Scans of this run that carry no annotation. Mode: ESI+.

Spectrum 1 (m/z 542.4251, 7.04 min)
(104.1071, 68) (133.0900, 81) (179.1771, 60) (214.1177, 74) (239.0814, 70) (249.1089, 65) (254.0971, 75) (270.3129, 100) (273.2529, 61) (282.9111, 67) (293.1730, 79) (308.0522, 95) (332.8566, 74) (351.1263, 91) (358.2068, 63) (369.0768, 70) (374.1491, 61) (380.8469, 65) (381.0178, 65) (384.2571, 88) (413.1977, 68) (423.0548, 82) (424.4765, 70) (425.2191, 63) (433.2767, 77) (437.1965, 63) (451.1985, 79) (451.4945, 77) (459.2927, 72) (476.7827, 67) (498.4982, 77) (505.2802, 68) (535.7421, 79) (539.2769, 61) (540.6134, 67) (540.8356, 93)

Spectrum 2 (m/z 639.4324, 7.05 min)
(128.1720, 71) (149.0938, 80) (155.0059, 71) (178.0943, 100) (223.0867, 66) (226.9591, 90) (237.1091, 66) (239.1885, 71) (272.8878, 92) (287.3136, 69) (301.1438, 73) (325.1668, 66) (347.2470, 75) (361.1586, 66) (361.2025, 98) (361.2759, 68) (365.1247, 63) (365.1906, 68) (372.1728, 63) (375.2123, 61) (376.1884, 69) (379.1823, 61) (415.0243, 78) (436.8219, 64) (470.7651, 81) (473.8146, 69) (479.2892, 83) (485.2599, 75) (509.8269, 61) (549.2506, 76) (549.3392, 61) (554.7077, 69) (562.8188, 66) (565.2248, 63) (572.4022, 64) (607.9176, 85)

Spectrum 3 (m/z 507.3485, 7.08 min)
(125.1300, 49) (155.0056, 85) (156.0779, 63) (232.0939, 52) (235.1207, 67) (236.0372, 60) (245.1504, 55) (254.2806, 58) (261.0472, 55) (270.3109, 100) (274.1249, 56) (279.1135, 67) (279.1534, 49) (280.1920, 51) (285.1512, 56) (287.9848, 63) (289.1919, 56) (295.1967, 56) (297.1664, 52) (328.4008, 53) (336.1357, 52) (337.2277, 70) (339.2888, 56) (363.4234, 55) (381.1879, 52) (399.1855, 58) (401.1843, 64) (415.2668, 58) (437.1747, 52) (439.7754, 60) (459.7952, 64) (461.1833, 60) (461.2260, 95) (476.0519, 49) (492.5513, 55) (505.3349, 74)

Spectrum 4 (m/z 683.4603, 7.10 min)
(164.9279, 58) (165.0864, 59) (183.1092, 80) (209.1343, 55) (219.1324, 63) (236.1535, 53) (251.1325, 64) (270.3100, 91) (298.1726, 63) (301.1288, 70) (301.1529, 63) (303.2012, 56) (309.1320, 53) (314.1777, 55) (372.1645, 75) (373.2443, 53) (392.3164, 61) (406.1711, 100) (407.2268, 72) (436.7755, 53) (483.2532, 53) (527.2432, 55) (533.6011, 58) (537.1749, 64) (555.3164, 55) (562.7755, 61) (569.1535, 67) (588.2379, 64) (595.8995, 63) (609.0754, 81) (635.4227, 55) (679.2876, 64) (680.4781, 53) (681.1962, 61) (681.3694, 55) (681.4577, 56)

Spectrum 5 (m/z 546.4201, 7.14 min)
(121.0657, 29) (133.0863, 100) (145.9343, 37) (177.1208, 29) (179.1050, 39) (184.0749, 26) (191.1078, 34) (201.1077, 36) (236.1404, 41) (247.1962, 28) (247.2338, 30) (267.1934, 30) (270.3127, 76) (274.2605, 29) (291.2311, 29) (293.1592, 50) (294.9374, 35) (317.2159, 36) (318.1986, 26) (328.1813, 35) (337.1551, 31) (341.3144, 36) (345.1952, 31) (349.1708, 30) (354.9706, 31) (365.3046, 28) (393.0895, 40) (394.8871, 27) (411.2335, 29) (415.2309, 33) (420.8059, 32) (421.2225, 34) (447.2413, 49) (462.3088, 29) (492.2738, 31) (505.2442, 29)

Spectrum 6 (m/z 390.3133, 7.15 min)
(102.0949, 48) (109.0970, 40) (113.0552, 52) (130.0105, 45) (143.0847, 58) (149.0246, 100) (154.1620, 50) (165.0533, 52) (167.0282, 46) (177.0811, 42) (179.0864, 42) (194.1215, 45) (207.1045, 43) (221.0993, 36) (227.9406, 32) (229.0388, 74) (232.0821, 57) (245.8275, 51) (252.9054, 43) (255.0910, 39) (268.1964, 42) (272.2338, 37) (272.8811, 31) (275.1512, 49) (278.9544, 49) (279.1206, 33) (281.1794, 46) (287.1786, 37) (328.2246, 38) (328.8776, 49) (329.2061, 42) (330.2036, 36) (335.2428, 55) (372.2226, 45) (388.1409, 36) (388.2468, 39)

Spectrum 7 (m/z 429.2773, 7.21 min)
(105.0704, 31) (106.0417, 27) (107.0875, 25) (113.0211, 28) (115.9643, 32) (123.1143, 26) (135.0486, 36) (136.9170, 24) (139.1126, 25) (146.1096, 28) (147.1121, 30) (149.1324, 35) (150.0599, 26) (157.1240, 38) (170.1393, 32) (179.0967, 26) (185.1292, 37) (205.1609, 28) (213.1571, 27) (215.0676, 34) (230.1300, 28) (250.9494, 38) (285.8674, 31) (307.1054, 27) (310.8805, 30) (311.2891, 42) (315.1920, 100) (324.3148, 35) (344.8654, 38) (366.2213, 26) (369.2372, 69) (371.1589, 35) (372.8403, 26) (389.1878, 25) (410.4379, 25) (412.1736, 30)

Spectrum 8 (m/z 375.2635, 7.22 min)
(99.1063, 64) (119.0821, 64) (122.0939, 59) (135.1087, 54) (136.0752, 56) (143.0701, 57) (159.1262, 67) (165.9954, 61) (166.9275, 64) (171.0752, 69) (202.9830, 46) (213.0060, 51) (246.0299, 82) (248.1135, 66) (249.1045, 59) (250.1177, 54) (250.8863, 54) (259.0603, 67) (263.1263, 46) (277.0987, 46) (279.1433, 74) (285.1880, 75) (289.1241, 44) (302.2901, 100) (307.1717, 74) (313.2010, 72) (315.0424, 46) (316.2270, 74) (319.1842, 67) (320.2285, 57) (325.1697, 38) (331.2599, 44) (333.1318, 38) (337.9919, 46) (341.2380, 69) (373.2132, 62)

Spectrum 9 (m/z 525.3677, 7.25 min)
(105.1074, 61) (118.9847, 55) (140.0723, 68) (184.0685, 100) (185.0646, 43) (199.0862, 51) (223.1308, 45) (244.1017, 51) (247.0773, 49) (279.1240, 51) (281.9242, 53) (286.3077, 64) (291.1487, 50) (327.1870, 51) (352.8700, 49) (353.3001, 51) (360.8863, 46) (363.1601, 53) (363.8605, 53) (365.2932, 54) (401.8829, 50) (412.8779, 50) (413.1611, 59) (414.8417, 50) (417.4932, 51) (432.0345, 46) (442.0037, 46) (457.9924, 62) (495.8308, 51) (508.3853, 46) (509.1036, 47) (509.3891, 46) (522.5835, 92) (523.1388, 45) (523.2559, 51) (523.5941, 81)

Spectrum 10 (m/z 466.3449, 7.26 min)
(105.0687, 8) (109.1138, 10) (123.0418, 8) (123.1213, 8) (125.0279, 8) (155.0106, 18) (167.1236, 9) (183.1258, 11) (187.0902, 8) (192.0668, 9) (195.1019, 9) (197.0807, 9) (203.0602, 10) (225.1130, 8) (232.9352, 9) (236.1021, 8) (237.1492, 8) (240.9682, 8) (247.2278, 10) (255.0690, 8) (269.2964, 9) (294.3133, 100) (295.3202, 20) (296.3185, 8) (312.3251, 18) (333.1656, 8) (343.7918, 8) (346.0430, 8) (375.2898, 8) (379.1555, 8) (387.0090, 8) (392.2823, 9) (393.2964, 12) (452.1125, 8) (463.3053, 30) (464.3063, 28)

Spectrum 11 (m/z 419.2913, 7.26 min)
(70.8842, 46) (74.9544, 52) (104.0105, 92) (113.0575, 100) (124.1171, 82) (135.0513, 74) (135.0837, 74) (142.0558, 90) (153.0571, 52) (155.0606, 57) (158.0690, 52) (161.0558, 72) (193.1164, 57) (203.0432, 80) (203.1397, 74) (207.1019, 57) (232.0460, 64) (250.1405, 59) (270.8730, 66) (271.1220, 57) (283.1591, 77) (291.2237, 51) (294.1385, 56) (301.1191, 69) (302.1735, 66) (305.2467, 59) (312.3466, 61) (331.1849, 54) (333.0711, 52) (355.1436, 67) (359.2626, 46) (361.2006, 54) (380.1988, 69) (390.3483, 52) (414.9841, 64) (417.2537, 62)

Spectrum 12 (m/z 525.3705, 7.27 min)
(106.0523, 74) (157.1021, 89) (163.1494, 100) (179.1026, 72) (186.1168, 81) (204.2532, 85) (207.0962, 74) (223.0929, 66) (239.0903, 66) (245.0638, 72) (249.9140, 92) (252.8994, 85) (286.3060, 85) (292.1585, 81) (301.2297, 83) (302.1354, 75) (305.1841, 72) (340.1113, 75) (341.2958, 89) (343.2200, 74) (349.0410, 75) (349.1898, 70) (397.1016, 89) (401.2532, 68) (414.2587, 81) (425.7408, 83) (438.8130, 77) (442.4311, 89) (443.1263, 72) (500.2198, 77) (509.4320, 72) (514.2728, 94) (522.2429, 83) (522.3794, 74) (523.3623, 77) (523.4034, 72)

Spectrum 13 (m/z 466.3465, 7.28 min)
(72.0315, 9) (97.1016, 7) (112.1112, 7) (121.0736, 8) (123.0460, 8) (125.0567, 9) (155.0109, 22) (165.0840, 7) (173.0754, 7) (184.0748, 6) (209.9960, 6) (228.0096, 6) (235.1314, 7) (237.1825, 8) (239.1422, 7) (256.8167, 10) (270.0084, 6) (280.1923, 8) (291.8927, 6) (294.3150, 100) (295.3188, 19) (296.3111, 14) (312.3269, 21) (313.3274, 6) (372.0803, 6) (379.2052, 7) (385.1702, 7) (392.2959, 10) (393.1998, 8) (393.3048, 7) (394.2978, 7) (411.1889, 6) (419.2516, 7) (448.3204, 11) (463.3027, 9) (464.2999, 19)

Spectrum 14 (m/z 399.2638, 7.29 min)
(94.0661, 40) (99.0807, 73) (109.1053, 62) (114.0903, 68) (119.0823, 98) (121.0780, 59) (121.1020, 52) (123.1211, 71) (131.0359, 57) (136.0708, 73) (145.1011, 67) (150.8560, 70) (160.0870, 52) (180.9476, 79) (203.0343, 57) (212.0430, 52) (213.9893, 60) (231.0825, 59) (234.0845, 65) (237.1396, 46) (248.1107, 65) (258.9807, 57) (283.2624, 51) (284.3320, 52) (286.3112, 100) (288.3061, 65) (322.1659, 59) (332.3299, 59) (343.2305, 59) (343.3374, 49) (351.2192, 65) (353.2401, 41) (355.1767, 49) (357.2578, 70) (366.4123, 57) (391.2250, 59)

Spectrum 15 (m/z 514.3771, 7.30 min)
(104.1017, 84) (142.9489, 53) (143.0703, 42) (157.1005, 49) (186.1219, 47) (221.1366, 48) (240.1775, 49) (249.1118, 48) (253.1776, 48) (257.2507, 58) (271.3149, 60) (293.1693, 100) (308.8594, 54) (331.2169, 46) (332.2356, 73) (379.8412, 46) (383.1183, 56) (389.2434, 65) (392.8171, 48) (393.1604, 52) (405.2133, 52) (407.2913, 44) (418.8605, 46) (425.3254, 47) (433.8274, 45) (436.7924, 48) (448.7661, 62) (449.2005, 47) (450.1966, 46) (470.1647, 48) (492.2073, 49) (495.2146, 47) (496.3987, 66) (511.3647, 44) (512.3238, 51) (512.4905, 45)

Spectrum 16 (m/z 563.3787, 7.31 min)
(104.1016, 10) (108.0847, 12) (141.1270, 11) (141.1649, 12) (151.0784, 11) (181.0438, 12) (182.0495, 11) (191.1405, 12) (207.9902, 13) (223.1339, 10) (236.1290, 12) (255.9783, 11) (269.2956, 14) (291.2279, 11) (293.1701, 100) (294.1736, 31) (294.2503, 13) (295.2070, 12) (296.1748, 10) (302.1311, 13) (321.1660, 10) (347.2130, 10) (349.1628, 11) (377.2617, 10) (388.2501, 14) (396.4464, 11) (397.4496, 11) (415.2952, 11) (424.7669, 12) (434.1338, 13) (463.3744, 11) (505.4358, 13) (512.5350, 13) (549.2356, 11) (561.3395, 12) (561.3984, 26)

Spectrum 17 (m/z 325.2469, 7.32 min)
(95.0861, 49) (103.0382, 73) (107.0814, 63) (112.9894, 43) (116.9287, 49) (119.0815, 79) (125.0565, 45) (137.0568, 61) (139.0657, 55) (144.9931, 51) (158.0060, 51) (173.1407, 58) (173.9850, 48) (176.9404, 61) (182.9314, 73) (186.2195, 39) (195.1125, 100) (209.0796, 70) (213.0671, 54) (215.1524, 57) (220.1175, 37) (225.0915, 66) (229.0685, 30) (232.0241, 43) (237.0076, 51) (237.9062, 52) (248.9200, 70) (251.1167, 55) (254.9126, 60) (255.0906, 58) (263.0901, 61) (286.3153, 49) (293.2167, 54) (294.2059, 37)

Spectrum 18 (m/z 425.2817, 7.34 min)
(109.1095, 46) (117.0903, 51) (148.0820, 60) (149.0184, 40) (149.1351, 100) (156.0906, 44) (163.0165, 48) (185.0591, 43) (185.1268, 41) (199.1479, 42) (201.1669, 41) (205.1157, 60) (218.9176, 59) (222.1156, 41) (236.1293, 43) (236.1537, 57) (248.9517, 46) (257.1007, 51) (276.2053, 52) (287.3168, 38) (290.1577, 47) (296.2342, 47) (300.0972, 40) (309.2023, 78) (311.8715, 52) (313.2050, 51) (313.2649, 46) (316.7268, 58) (323.0776, 38) (339.2157, 58) (357.1413, 46) (369.2333, 38) (377.2119, 57) (391.1700, 46) (404.8000, 46) (405.1332, 42)

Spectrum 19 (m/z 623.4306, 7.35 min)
(239.7459, 49) (244.9108, 57) (281.1360, 54) (283.9093, 57) (285.1616, 59) (290.1747, 58) (293.1684, 51) (294.1658, 51) (295.1595, 100) (297.2456, 51) (298.1523, 57) (312.1633, 67) (312.2160, 52) (331.1735, 47) (345.2321, 53) (349.1736, 51) (361.1697, 48) (371.1595, 66) (378.2099, 47) (392.2336, 48) (400.2525, 66) (408.3043, 51) (421.3245, 53) (428.2778, 52) (437.2086, 56) (484.2824, 48) (497.2587, 56) (509.0854, 56) (532.3518, 53) (533.2430, 52) (564.3541, 53) (620.4258, 48) (620.9120, 57) (621.2563, 48) (621.3585, 59) (621.4219, 75)

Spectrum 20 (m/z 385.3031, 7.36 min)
(93.0707, 96) (105.0685, 75) (107.0445, 71) (117.0365, 73) (119.0888, 73) (133.1014, 67) (134.9147, 51) (135.1136, 100) (148.1087, 65) (153.0568, 22) (163.1450, 78) (166.1264, 85) (170.9895, 60) (176.1050, 62) (189.0907, 73) (203.0004, 55) (217.0281, 96) (224.8768, 60) (230.9252, 75) (246.1302, 84) (267.0990, 71) (267.1283, 82) (270.9151, 55) (276.1226, 76) (283.1586, 47) (298.1660, 82) (302.2041, 31) (310.1725, 36) (314.3579, 80) (318.9196, 31) (331.1808, 65) (343.2232, 64) (357.1638, 58) (368.2472, 78) (375.0309, 51) (383.2079, 62)

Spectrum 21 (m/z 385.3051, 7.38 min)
(99.0520, 39) (109.1053, 52) (113.0002, 56) (121.0627, 54) (131.0428, 46) (133.0647, 100) (137.0593, 41) (139.0753, 59) (141.1319, 53) (144.0840, 38) (165.0917, 43) (168.8646, 40) (181.0815, 38) (194.1167, 72) (205.9803, 43) (214.0098, 48) (227.2019, 37) (244.9824, 53) (248.2644, 49) (249.0836, 44) (254.0525, 56) (256.1601, 40) (257.8640, 48) (276.1193, 39) (279.1472, 41) (287.9007, 72) (288.2216, 38) (292.1751, 44) (295.1390, 58) (301.7243, 38) (314.9228, 50) (318.8663, 37) (323.1885, 39) (323.9511, 40) (347.3024, 41) (349.1484, 47)

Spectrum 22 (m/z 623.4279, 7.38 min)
(113.1377, 49) (119.0845, 45) (131.0815, 66) (160.0417, 43) (189.1647, 59) (251.1233, 43) (253.1080, 48) (261.1151, 46) (278.2832, 49) (283.1653, 59) (298.3447, 45) (313.1804, 67) (331.2150, 43) (334.2158, 54) (338.1974, 60) (339.1167, 73) (349.1787, 92) (350.2314, 45) (354.8093, 60) (378.2254, 55) (409.2540, 43) (423.1937, 57) (433.3302, 49) (465.1848, 48) (465.2706, 54) (475.9917, 43) (478.8533, 46) (483.1880, 46) (497.2232, 45) (528.5516, 43) (531.3190, 46) (569.4200, 45) (571.2072, 69) (605.3964, 73) (620.4340, 57) (621.3173, 100)

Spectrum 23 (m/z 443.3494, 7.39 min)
(120.0552, 67) (123.0880, 89) (123.1145, 58) (124.0039, 61) (137.0593, 64) (173.0099, 65) (179.1822, 68) (185.0103, 51) (189.0880, 67) (220.8744, 70) (223.0866, 44) (227.0100, 51) (237.0691, 68) (237.1396, 48) (247.0866, 48) (261.1794, 47) (263.1162, 51) (271.1183, 77) (272.8120, 41) (274.0989, 50) (280.0657, 77) (290.1814, 61) (331.1518, 70) (331.2262, 58) (332.2647, 58) (336.8481, 59) (358.2894, 61) (366.1609, 48) (389.1060, 45) (393.1407, 74) (399.1860, 64) (399.2457, 47) (401.2087, 65) (405.8466, 100) (407.2151, 39) (435.1883, 44)

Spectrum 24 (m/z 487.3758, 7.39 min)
(104.1058, 89) (123.0814, 70) (124.0039, 83) (155.0108, 89) (158.9619, 74) (163.1094, 65) (180.0545, 68) (196.0703, 72) (209.0798, 100) (215.0943, 76) (240.1837, 74) (240.9153, 72) (249.0773, 76) (254.9733, 67) (300.9253, 65) (305.1489, 87) (320.8098, 65) (337.1623, 67) (349.1794, 68) (351.1633, 70) (365.1866, 74) (368.8739, 72) (369.8799, 68) (379.8102, 72) (404.2003, 67) (412.8292, 81) (415.1700, 74) (415.9815, 74) (419.1580, 67) (419.1916, 76) (427.3721, 83) (428.8629, 81) (429.2834, 89) (471.3092, 74) (473.8100, 83) (485.7640, 81)

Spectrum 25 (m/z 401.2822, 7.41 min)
(105.0712, 31) (107.0838, 27) (111.1147, 20) (139.0356, 24) (143.0873, 23) (155.0829, 28) (155.1127, 25) (159.1118, 25) (161.0054, 30) (185.1298, 26) (203.1710, 25) (211.1402, 33) (220.2245, 19) (230.8470, 26) (233.1450, 21) (250.1658, 23) (254.1545, 26) (255.1041, 25) (268.2132, 23) (275.1483, 19) (291.2408, 20) (293.2279, 26) (297.3046, 25) (305.3129, 29) (308.8670, 27) (312.2413, 31) (312.2944, 23) (313.1669, 21) (317.1491, 23) (325.1422, 40) (330.2114, 21) (333.1294, 21) (356.8712, 19) (391.3125, 23) (399.2226, 21) (399.3126, 100)

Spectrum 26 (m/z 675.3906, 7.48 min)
(108.0849, 19) (119.0846, 29) (130.0514, 25) (158.9685, 22) (167.1211, 23) (191.1051, 19) (226.9801, 35) (250.1687, 21) (252.9593, 20) (264.1279, 23) (275.1183, 19) (288.9319, 21) (301.2294, 25) (321.2737, 20) (333.2561, 20) (347.2137, 21) (349.1786, 100) (350.1771, 26) (361.2721, 27) (368.0947, 21) (376.2270, 20) (376.3181, 37) (388.2587, 26) (389.2555, 24) (392.3083, 20) (395.3105, 21) (420.2755, 25) (428.8673, 25) (437.2089, 22) (451.2872, 25) (502.3049, 22) (513.8932, 25) (529.1973, 20) (631.3713, 20) (647.7247, 21) (675.3813, 20)

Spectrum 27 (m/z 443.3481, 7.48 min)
(122.0656, 36) (127.0052, 70) (155.8819, 100) (175.0713, 45) (177.0970, 72) (179.1424, 42) (183.9966, 77) (197.0303, 91) (210.1375, 60) (229.1925, 79) (247.2088, 64) (254.1161, 25) (261.1442, 100) (262.9130, 57) (275.2107, 57) (299.1947, 98) (299.2292, 51) (299.8561, 51) (302.8794, 72) (310.2008, 51) (313.1806, 58) (322.2662, 40) (331.8696, 30) (341.2351, 51) (343.1534, 57) (349.1598, 45) (356.2619, 53) (359.1491, 45) (359.2585, 68) (361.2003, 58) (361.2267, 77) (403.2848, 81) (404.8211, 55) (427.3312, 53) (438.4416, 36)

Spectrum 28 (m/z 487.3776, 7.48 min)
(135.0582, 81) (136.0825, 70) (153.0939, 70) (173.0912, 75) (180.9558, 60) (216.9110, 55) (221.1201, 55) (222.9114, 53) (225.0024, 96) (226.0755, 58) (263.1233, 74) (280.2991, 57) (307.0887, 75) (310.9093, 98) (320.2043, 85) (328.8849, 57) (329.3038, 87) (335.1810, 83) (347.1691, 57) (355.1657, 62) (365.1640, 64) (373.2564, 66) (376.3120, 68) (378.1714, 83) (401.2967, 62) (404.3447, 96) (413.3028, 100) (417.2046, 75) (429.2714, 77) (437.1881, 92) (445.2919, 81) (447.3383, 62) (451.2661, 58) (466.1772, 74) (485.2812, 66) (485.3389, 64)

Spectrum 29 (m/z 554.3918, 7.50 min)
(128.0615, 33) (133.0847, 36) (157.0993, 34) (159.1165, 31) (166.1290, 31) (185.1268, 30) (187.0518, 36) (225.0739, 31) (225.1040, 30) (233.1840, 40) (235.1455, 31) (241.1162, 31) (251.0981, 38) (251.1801, 35) (257.1263, 30) (259.1313, 39) (266.1078, 33) (275.1742, 36) (300.9184, 33) (301.1429, 32) (305.1906, 34) (384.2100, 44) (401.2725, 32) (407.1927, 30) (417.2571, 30) (429.1968, 37) (447.2791, 34) (487.2523, 33) (491.3556, 33) (510.3751, 32) (511.1657, 33) (521.4146, 33) (535.1798, 37) (535.3131, 42) (551.3604, 100) (552.4291, 44)

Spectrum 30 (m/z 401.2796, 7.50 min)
(114.0924, 32) (119.0867, 39) (123.0841, 35) (145.1035, 35) (146.1026, 34) (149.1302, 33) (163.1106, 35) (171.1145, 31) (173.1382, 30) (177.1631, 30) (181.0414, 54) (183.1147, 40) (201.1359, 38) (201.1584, 40) (202.8444, 37) (211.1427, 33) (215.0359, 29) (232.9180, 34) (233.0777, 30) (233.1871, 42) (235.0966, 33) (256.1155, 34) (263.1614, 34) (267.1088, 36) (289.0670, 36) (292.0526, 43) (293.1693, 32) (299.1842, 30) (312.2406, 35) (333.1723, 30) (335.0714, 43) (355.1580, 33) (371.2362, 31) (374.7034, 47) (399.1343, 48) (399.3055, 100)

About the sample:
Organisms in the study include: Acropora, Porites
Acquired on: maXis
Method: maXis qTOF positive mode
Extract: 70% methanol
Transect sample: C
Setting: Vostok island
Material: coral or algae tissue disc
Dataset: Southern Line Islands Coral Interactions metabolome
